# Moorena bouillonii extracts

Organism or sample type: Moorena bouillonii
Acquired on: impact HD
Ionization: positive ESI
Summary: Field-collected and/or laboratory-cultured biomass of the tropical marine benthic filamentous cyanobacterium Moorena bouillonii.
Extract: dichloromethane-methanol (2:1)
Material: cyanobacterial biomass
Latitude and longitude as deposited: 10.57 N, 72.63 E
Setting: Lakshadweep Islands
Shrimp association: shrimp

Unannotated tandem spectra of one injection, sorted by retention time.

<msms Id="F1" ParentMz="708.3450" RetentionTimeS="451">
<mz_values>248.114 276.110 389.200 164.085 277.114 390.202 249.115 348.213 674.496 580.303 304.226 220.079 398.276 165.089 142.064 380.212 581.309 706.575</mz_values>
<intensity_values>100 99 79 37 24 24 14 11 10 10 9 8 8 7 6 5 5 4</intensity_values>
</msms>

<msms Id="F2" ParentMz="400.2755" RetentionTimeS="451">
<mz_values>400.275 397.419 105.045</mz_values>
<intensity_values>100 4 4</intensity_values>
</msms>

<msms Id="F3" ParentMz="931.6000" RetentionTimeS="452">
<mz_values>931.599 653.298 593.274 885.557 654.300 607.254 565.245 594.282 886.563 566.251 608.259 799.549 566.284 503.241 521.252 887.566 655.308 606.249</mz_values>
<intensity_values>100 71 40 32 28 23 23 20 19 12 11 10 10 8 7 6 6 6</intensity_values>
</msms>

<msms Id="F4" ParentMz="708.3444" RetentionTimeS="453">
<mz_values>276.111 248.113 389.201 398.275 164.086 674.490 249.117 277.115 390.202 304.225 580.308 348.217 676.487 399.278 336.218 675.492 581.312 706.560</mz_values>
<intensity_values>100 97 78 27 25 20 18 16 15 13 10 9 8 7 6 6 5 5</intensity_values>
</msms>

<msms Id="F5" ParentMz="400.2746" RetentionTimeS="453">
<mz_values>400.276 195.081 364.312</mz_values>
<intensity_values>100 3 3</intensity_values>
</msms>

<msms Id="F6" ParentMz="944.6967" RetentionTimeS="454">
<mz_values>944.697 431.283 616.393 649.393 206.135 617.403 558.391 366.169 459.312 634.408 573.411 545.362 334.175 422.237 632.391 503.308 646.406 544.370</mz_values>
<intensity_values>100 33 24 24 18 17 15 12 12 11 11 11 11 10 10 9 9 8</intensity_values>
</msms>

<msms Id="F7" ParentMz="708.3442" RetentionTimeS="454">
<mz_values>276.111 248.114 389.200 164.085 398.274 674.491 277.114 249.116 580.298 390.201 675.488 348.218 676.491 399.279 142.063 165.089 380.209 705.641</mz_values>
<intensity_values>100 100 81 34 31 23 19 15 15 12 12 11 9 8 7 7 7 7</intensity_values>
</msms>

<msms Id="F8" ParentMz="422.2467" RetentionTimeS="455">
<mz_values>114.100 142.045 422.246 115.103 166.100 100.083 419.312 107.056 420.196 221.037</mz_values>
<intensity_values>100 56 22 14 13 7 7 5 5 5</intensity_values>
</msms>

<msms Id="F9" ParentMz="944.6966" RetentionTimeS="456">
<mz_values>944.696 616.398 431.282 617.399 649.393 334.178 459.314 206.133 634.403 545.355 366.169 650.395 558.386 308.135 422.231 618.408 632.386 664.418</mz_values>
<intensity_values>100 34 26 20 19 19 17 15 15 14 13 12 12 12 10 10 10 10</intensity_values>
</msms>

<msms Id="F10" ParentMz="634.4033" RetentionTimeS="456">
<mz_values>634.404 239.074 366.181 479.267 367.184 224.149 631.534 289.203 480.274 632.324 596.345 225.058 561.290 246.132 599.341 598.338 268.253 632.544</mz_values>
<intensity_values>100 44 40 25 12 10 9 8 8 7 7 7 6 6 5 5 5 4</intensity_values>
</msms>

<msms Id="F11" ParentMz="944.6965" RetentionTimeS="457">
<mz_values>944.695 616.395 649.395 431.284 617.397 366.169 206.133 459.313 634.404 334.176 545.359 204.117 422.233 558.388 308.136 646.403 632.385 650.390</mz_values>
<intensity_values>100 23 21 20 16 15 11 11 10 10 10 9 9 9 8 7 7 7</intensity_values>
</msms>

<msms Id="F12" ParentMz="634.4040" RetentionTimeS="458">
<mz_values>634.405 366.180 239.072 479.268 367.185 631.528 224.152 632.478 618.447 240.074 632.530 631.491 352.166 596.347 225.059 561.283 124.058 632.606</mz_values>
<intensity_values>100 55 41 33 13 10 10 9 8 8 7 6 5 5 5 5 5 5</intensity_values>
</msms>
